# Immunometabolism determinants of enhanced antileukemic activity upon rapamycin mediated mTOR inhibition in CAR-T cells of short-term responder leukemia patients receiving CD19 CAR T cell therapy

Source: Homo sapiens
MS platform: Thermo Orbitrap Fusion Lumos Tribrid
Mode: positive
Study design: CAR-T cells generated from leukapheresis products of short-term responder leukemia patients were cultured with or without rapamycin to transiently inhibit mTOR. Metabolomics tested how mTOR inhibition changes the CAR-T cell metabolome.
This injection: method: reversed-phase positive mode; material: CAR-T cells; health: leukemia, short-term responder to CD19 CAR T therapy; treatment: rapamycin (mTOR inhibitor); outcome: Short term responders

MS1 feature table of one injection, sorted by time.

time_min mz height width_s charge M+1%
14.87 463.3412 4.8e5 4 - -
14.87 411.3108 3.8e5 7 - -
14.87 383.3154 3.7e5 9 - -
14.87 372.2380 3.6e5 8 - -
14.88 482.2957 5.3e5 8 - -
14.88 411.2747 4.4e5 6 - -
14.88 335.2581 4.1e5 11 - -
14.88 464.2488 3.9e5 9 - -
14.89 811.6039 8.4e5 81 - -
14.90 565.5668 9.9e5 35 - -
14.90 471.2201 7.6e5 38 - -
14.90 414.3215 6.0e5 15 - -
14.90 179.1431 5.3e5 25 - -
14.90 194.1176 4.7e5 15 - -
14.90 445.2415 4.4e5 79 - -
14.90 474.2699 4.4e5 7 - -
14.90 520.3124 3.9e5 9 - -
14.90 406.2802 3.7e5 6 - -
14.90 515.2468 3.4e5 4 - -
14.91 776.5714 1.4e6 26 - -
14.91 403.2326 1.3e6 5 - -
14.91 449.2907 5.4e5 5 - -
14.91 417.2101 5.3e5 25 - -
14.91 405.3365 4.9e5 10 - -
14.91 302.1599 4.8e5 15 - -
14.91 349.2005 4.6e5 6 - -
14.91 359.1683 4.5e5 9 - -
14.91 155.0703 4.3e5 22 - -
14.91 427.1944 4.1e5 4 - -
14.91 185.1173 4.0e5 3 - -
14.91 449.3254 3.9e5 6 - -
14.91 192.1020 3.9e5 8 - -
14.91 551.3938 3.7e5 4 - -
14.91 452.2861 3.6e5 5 - -
14.92 784.5836 1.2e6 76 - -
14.92 299.0621 8.0e5 10 - -
14.92 416.3376 5.9e5 8 - -
14.92 490.3013 5.6e5 9 - -
14.92 207.0176 4.9e5 9 - -
14.93 355.0700 1.5e6 9 - -
14.93 522.1186 8.3e5 4 - -
14.93 248.0591 6.9e5 2 - -
14.93 825.5830 5.3e5 8 - -
14.93 575.3041 4.8e5 4 - -
14.93 468.2805 4.4e5 5 - -
14.93 539.2831 4.1e5 26 - -
14.93 554.1764 4.1e5 4 - -
14.94 521.1181 1.5e6 5 - -
14.94 556.1553 1.3e6 4 - -
14.94 732.5478 1.1e6 6 1 51
14.94 513.2673 7.5e5 119 - -
14.94 344.2431 5.1e5 32 - -
14.94 137.0597 4.2e5 14 - -
14.94 820.5464 4.1e5 10 - -
14.94 744.5910 3.8e5 4 - -
14.95 557.1560 8.0e5 3 - -
14.95 797.5503 6.3e5 22 - -
14.95 440.3736 6.1e5 13 - -
14.95 469.2413 5.8e5 36 - -
14.95 437.2152 5.4e5 7 - -
14.95 763.5947 5.4e5 4 - -
14.95 371.1682 5.3e5 25 - -
14.95 293.2113 5.1e5 6 - -
14.95 366.2122 5.0e5 11 - -
14.95 413.1785 4.8e5 8 - -
14.95 814.5595 4.4e5 5 - -
14.95 532.4211 4.2e5 4 - -
14.95 470.2596 4.1e5 14 - -
14.95 391.2839 4.0e5 7 - -
14.96 679.4482 1.6e6 14 1 47
14.96 276.1805 5.3e5 5 - -
14.96 458.2749 5.2e5 3 - -
14.96 450.3064 4.7e5 11 - -
14.96 437.2550 4.7e5 5 - -
14.96 724.5063 4.5e5 6 - -
14.96 492.3171 4.4e5 6 - -
14.96 313.2011 4.3e5 8 - -
14.97 808.5839 1.4e6 90 - -
14.97 307.2634 6.3e5 12 - -
14.97 407.3154 6.0e5 9 - -
14.97 421.2611 5.7e5 23 - -
14.97 430.2802 4.5e5 11 - -
14.97 406.2075 4.1e5 5 - -
14.98 470.3841 8.7e5 50 - -
14.98 706.4522 6.5e5 2 - -
14.98 377.3051 5.8e5 40 - -
14.98 499.2892 4.1e5 12 - -
14.99 458.3842 1.1e6 20 - -
14.99 363.3259 6.3e5 3 - -
14.99 515.2831 5.4e5 65 - -
14.99 423.1995 4.8e5 12 - -
14.99 806.5681 4.7e5 17 - -
14.99 475.3401 4.7e5 5 - -
14.99 421.3307 4.7e5 6 - -
14.99 542.4049 4.4e5 5 - -
14.99 226.1802 4.0e5 4 - -
15.00 801.5819 6.1e5 11 - -
15.00 214.2530 4.9e5 5 - -
15.00 185.1173 4.5e5 8 - -
15.00 265.1798 3.5e5 5 - -
15.01 355.2113 6.7e5 44 - -
15.01 453.3577 6.2e5 26 - -
15.01 511.2515 5.4e5 9 - -
15.01 365.2344 5.4e5 22 - -
15.01 285.1325 4.4e5 5 - -
15.01 463.3785 3.9e5 3 - -
15.01 407.3522 3.9e5 5 - -
15.02 530.4053 5.3e5 3 - -
15.02 271.1905 4.5e5 11 - -
15.02 336.2382 4.4e5 9 - -
15.03 149.6038 8.3e5 5 - -
15.03 221.1174 7.2e5 32 - -
15.03 437.3626 5.9e5 5 - -
15.03 221.1538 5.7e5 17 - -
15.03 498.4159 5.0e5 11 - -
15.03 287.1488 4.3e5 6 - -
15.03 165.1274 4.0e5 3 - -
15.04 414.3581 1.0e6 10 - -
15.04 395.3157 8.0e5 16 - -
15.04 442.3894 7.2e5 15 - -
15.04 149.6241 6.5e5 8 - -
15.04 338.2175 5.4e5 49 - -
15.04 111.0440 5.3e5 11 - -
15.04 429.3192 5.2e5 4 - -
15.04 371.2055 4.7e5 12 - -
15.04 393.2999 4.5e5 6 - -
15.04 138.0994 3.9e5 9 - -
15.04 486.4154 3.8e5 4 - -
15.05 397.3314 1.6e6 11 - -
15.05 419.3144 9.8e5 10 - -
15.05 363.3106 7.0e5 6 - -
15.05 804.5534 4.3e5 5 - -
15.06 485.2902 1.2e6 3 - -
15.06 649.4016 1.2e6 14 - -
15.06 336.3109 8.7e5 6 - -
15.06 239.1491 7.5e5 11 - -
15.06 286.1652 6.6e5 25 - -
15.06 342.3003 5.5e5 5 - -
15.06 437.2149 5.5e5 6 - -
15.06 415.2326 5.1e5 14 - -
15.06 453.2478 5.0e5 9 - -
15.06 515.2464 4.7e5 9 - -
15.06 477.2303 4.6e5 14 - -
15.06 559.3094 4.3e5 6 - -
15.06 825.5827 4.1e5 5 - -
15.06 573.2881 4.0e5 6 - -
15.06 564.3376 3.7e5 7 - -
15.07 758.5690 1.5e6 80 - -
15.07 654.3318 8.2e5 2 - -
15.07 153.0546 6.4e5 33 - -
15.07 167.0702 5.4e5 14 - -
15.07 443.2632 5.0e5 75 - -
15.07 539.2836 4.4e5 4 - -
15.07 295.1157 4.3e5 6 - -
15.08 323.2947 9.5e5 12 - -
15.08 780.5540 8.5e5 40 - -
15.08 178.2877 8.1e5 14 - -
15.08 524.3066 4.4e5 6 - -
15.09 428.3371 7.7e5 22 - -
15.09 454.3892 6.0e5 13 - -
15.09 169.1223 5.7e5 35 - -
15.09 472.3635 4.6e5 5 - -
15.09 493.3888 4.3e5 4 - -
15.09 522.2912 4.2e5 11 - -
15.09 107.0855 4.0e5 10 - -
15.10 409.3314 7.8e5 7 - -
15.10 400.3422 5.4e5 6 - -
15.11 149.6064 1.2e6 9 - -
15.11 796.5472 1.2e6 51 - -
15.11 251.0469 1.1e6 4 - -
15.11 149.6192 9.5e5 7 - -
15.11 550.3224 6.3e5 20 - -
15.11 423.2367 5.4e5 173 - -
15.11 467.2255 5.1e5 4 - -
15.11 377.2359 5.0e5 5 - -
15.11 339.2167 4.9e5 9 - -
15.11 512.3067 4.8e5 9 - -
15.11 192.1021 4.7e5 10 - -
15.11 413.1788 4.2e5 2 - -
15.12 650.4062 7.1e5 14 - -
15.12 242.2480 6.1e5 5 - -
15.12 367.2483 5.2e5 5 - -
15.12 283.2633 4.4e5 7 - -
15.12 289.1649 3.8e5 5 - -
15.13 823.5673 1.0e6 56 - -
15.13 151.1481 6.3e5 39 - -
15.13 744.5910 4.7e5 13 - -
15.14 391.3200 6.3e5 10 - -
15.14 297.1318 5.6e5 7 - -
15.14 137.0597 5.1e5 7 - -
15.14 474.2696 4.9e5 7 - -
15.14 153.1274 3.9e5 5 - -
15.14 407.2792 3.6e5 2 - -
15.15 809.5872 7.9e5 69 - -
15.15 411.1995 7.4e5 86 - -
15.15 309.2791 6.8e5 26 - -
15.15 338.3418 6.6e5 4 - -
15.15 552.3364 5.2e5 10 - -
15.15 152.1070 5.1e5 13 - -
15.15 481.2790 4.6e5 5 - -
15.15 342.3006 4.5e5 3 - -
15.15 456.2802 3.6e5 5 - -
15.16 423.3472 9.1e5 12 - -
15.16 336.3263 8.0e5 4 - -
15.16 403.2321 5.0e5 5 - -
15.16 539.2829 4.8e5 4 - -
15.17 800.5778 1.3e6 45 - -
15.17 351.3259 1.3e6 11 - -
15.17 333.3153 6.6e5 6 - -
15.17 363.3258 4.6e5 3 - -
15.17 328.2118 4.1e5 8 - -
15.17 783.5720 1.3e6 69 - -
15.17 225.0607 9.0e5 4 - -
15.17 440.3734 8.5e5 18 - -
15.17 225.0433 8.3e5 4 - -
15.17 532.3119 5.6e5 10 - -
15.17 411.2376 5.3e5 55 - -
15.17 372.2744 4.8e5 11 - -
15.17 446.3114 4.7e5 9 - -
15.17 486.3790 4.5e5 14 - -
15.17 512.3955 3.9e5 4 - -
15.18 167.0554 1.8e6 4 - -
15.18 430.0895 9.6e5 10 - -
15.18 485.1125 8.7e5 4 - -
15.18 363.3106 8.5e5 4 - -
15.18 514.4104 7.1e5 49 - -
15.18 147.1168 6.2e5 75 - -
15.19 224.0634 1.3e6 4 - -
15.19 319.2845 8.1e5 5 - -
15.19 336.3111 7.9e5 6 - -
15.19 813.6193 6.1e5 52 - -
15.19 315.1803 5.9e5 42 - -
15.19 456.3684 5.2e5 4 - -
15.21 178.2875 9.2e5 8 - -
15.21 221.1538 6.4e5 3 - -
15.21 181.0860 6.0e5 21 - -
15.22 149.6025 7.6e5 8 - -
15.22 339.2165 6.2e5 9 - -
15.22 467.3009 5.6e5 8 - -
15.22 327.2168 5.5e5 35 - -
15.22 403.3595 4.9e5 4 - -
15.22 515.2467 4.4e5 9 - -
15.22 335.2221 4.1e5 4 - -
15.22 402.3579 9.2e5 10 - -
15.22 409.3315 7.6e5 8 - -
15.22 651.1458 6.2e5 7 - -
15.22 337.2030 6.0e5 5 - -
15.22 154.9902 6.0e5 8 - -
15.22 431.0863 5.7e5 7 - -
15.22 407.3145 5.7e5 6 - -
15.22 419.3521 5.6e5 6 - -
15.22 180.1019 5.3e5 4 - -
15.22 541.2995 5.3e5 14 - -
15.22 277.1796 5.1e5 4 - -
15.22 171.1492 5.0e5 7 - -
15.22 652.1460 4.8e5 5 - -
15.22 154.0863 4.4e5 5 - -
15.23 149.6142 1.3e6 8 - -
15.23 149.6071 1.3e6 7 - -
15.23 402.3216 7.8e5 5 - -
15.23 790.5898 7.1e5 6 - -
15.23 338.2175 6.7e5 7 - -
15.23 343.2115 5.4e5 12 - -
15.23 179.1432 5.0e5 3 - -
15.23 465.2859 4.1e5 3 - -
15.24 367.3206 1.3e6 8 - -
15.24 733.2447 7.7e5 5 - -
15.24 785.5466 7.2e5 12 - -
15.24 736.5429 6.2e5 8 - -
15.24 484.3999 5.9e5 10 - -
15.24 258.1700 5.7e5 59 - -
15.24 512.4322 5.7e5 11 - -
15.24 111.0440 4.7e5 6 - -
15.25 731.2458 1.6e6 6 - -
15.25 352.3211 1.4e6 5 - -
15.25 667.1767 1.2e6 7 1 68
15.25 412.3785 7.5e5 9 - -
15.25 707.1696 7.4e5 6 - -
15.25 506.3325 6.1e5 8 - -
15.25 399.2377 6.1e5 4 - -
15.25 483.2950 5.7e5 7 - -
15.25 530.4049 4.7e5 4 - -
15.25 491.3730 4.5e5 4 - -
15.27 149.6190 1.0e6 6 - -
15.27 349.3101 8.9e5 26 - -
15.27 531.2762 8.9e5 7 - -
15.27 265.1798 7.8e5 13 - -
15.27 382.3680 6.9e5 2 - -
15.27 421.2613 6.9e5 8 - -
15.27 284.9111 6.5e5 14 - -
15.27 421.3680 6.2e5 12 - -
15.27 423.1992 5.1e5 7 - -
15.28 495.2971 5.2e5 8 - -
15.28 478.2647 4.2e5 5 - -
15.28 732.2440 1.1e6 8 - -
15.28 666.4640 1.1e6 23 - -
15.28 437.2148 5.3e5 3 - -
15.29 703.5401 9.9e5 7 - -
15.29 407.3521 9.2e5 19 - -
15.29 402.2850 4.6e5 6 - -
15.29 797.5495 4.6e5 5 - -
15.30 685.4356 1.8e6 19 - -
15.30 608.3946 1.3e6 22 - -
15.30 393.3365 9.2e5 5 - -
15.30 375.3255 7.5e5 6 - -
15.30 149.6232 7.4e5 2 - -
15.30 564.4299 7.0e5 6 - -
15.30 386.2537 6.4e5 26 - -
15.30 414.3579 5.8e5 5 - -
15.30 371.2055 5.5e5 10 - -
15.30 443.2634 4.7e5 4 - -
15.30 427.2697 4.0e5 4 - -
15.31 784.5430 1.1e6 18 - -
15.31 295.1155 6.5e5 6 - -
15.31 286.2013 4.7e5 5 - -
15.32 682.3630 1.6e6 3 - -
15.32 411.3473 1.2e6 5 - -
15.32 433.3300 6.7e5 9 - -
15.32 550.3225 6.4e5 7 - -
15.32 474.3062 6.3e5 18 - -
15.32 435.3469 6.1e5 14 - -
15.32 814.6876 5.6e5 5 - -
15.32 477.3568 4.8e5 6 - -
15.32 335.2945 4.8e5 7 - -
15.32 787.6683 4.7e5 4 - -
15.32 524.3066 4.4e5 6 - -
15.33 109.1012 9.0e5 149 - -
15.33 175.1118 8.5e5 130 - -
15.33 161.0961 5.9e5 63 - -
15.33 407.2443 5.7e5 5 - -
15.33 421.3311 5.5e5 5 - -
15.33 138.0995 4.5e5 5 - -
15.34 242.2481 8.6e5 12 - -
15.34 430.2801 6.3e5 15 - -
15.34 161.1325 6.1e5 76 - -
15.34 496.3121 5.8e5 6 - -
15.34 759.5724 5.5e5 5 - -
15.34 165.1275 4.8e5 5 - -
15.35 682.4875 1.1e6 25 - -
15.35 551.3276 9.0e5 20 - -
15.35 492.3170 5.9e5 9 - -
15.35 359.2063 5.2e5 4 - -
15.36 1073.3071 1.4e6 46 - -
15.36 510.4367 1.1e6 5 - -
15.36 283.1752 9.6e5 9 - -
15.36 487.3604 7.0e5 4 - -
15.36 421.3527 6.0e5 5 - -
15.36 423.1997 5.8e5 4 - -
15.36 439.2705 4.5e5 4 - -
15.37 443.3346 1.5e6 5 1 46
15.37 466.4105 9.9e5 7 - -
15.37 628.1949 8.8e5 20 - -
15.37 137.1325 8.2e5 37 - -
15.37 153.0547 6.1e5 11 - -
15.37 541.2996 6.0e5 9 - -
15.37 453.2479 5.9e5 4 - -
15.37 409.3683 5.6e5 3 - -
15.37 472.3633 5.1e5 9 - -
15.38 377.3261 1.5e6 5 - -
15.38 422.3845 1.2e6 6 - -
15.38 239.1491 1.1e6 10 - -
15.38 686.4398 8.6e5 19 - -
15.38 383.2433 7.0e5 47 - -
15.38 437.2554 6.6e5 6 - -
15.38 380.3243 6.3e5 7 - -
15.38 416.2281 6.0e5 7 - -
15.38 535.3979 5.6e5 9 - -
15.38 366.2120 5.6e5 6 - -
15.38 350.1812 5.4e5 6 - -
15.38 401.1783 5.0e5 9 - -
15.39 399.3083 8.2e5 5 - -
15.39 214.2529 7.8e5 70 - -
15.39 329.1957 7.4e5 43 - -
15.39 378.3578 7.4e5 4 - -
15.39 801.5831 6.8e5 24 - -
15.39 423.2756 6.7e5 9 - -
15.39 248.0589 6.1e5 6 - -
15.39 345.1524 5.6e5 4 - -
15.39 365.3414 5.5e5 8 - -
15.39 586.4676 5.0e5 5 - -
15.40 387.3105 1.3e6 5 - -
15.40 355.2830 9.3e5 8 - -
15.40 225.1487 7.3e5 42 - -
15.40 149.1325 6.6e5 113 - -
15.40 299.1857 6.2e5 19 - -
15.40 483.2962 6.1e5 4 - -
15.40 430.3528 4.9e5 5 - -
15.40 287.1490 4.6e5 6 - -
15.41 427.3033 1.1e6 5 - -
15.41 632.1727 9.1e5 5 - -
15.41 357.0669 7.1e5 4 - -
15.41 675.5447 6.4e5 8 - -
15.41 542.4419 6.1e5 4 - -
15.41 658.2060 5.9e5 6 - -
15.41 271.1905 5.8e5 3 - -
15.41 243.1228 5.5e5 78 - -
15.41 233.1536 4.9e5 3 - -
15.41 372.2015 4.2e5 3 - -
15.42 167.1067 1.6e6 135 - -
15.42 139.1117 1.6e6 123 - -
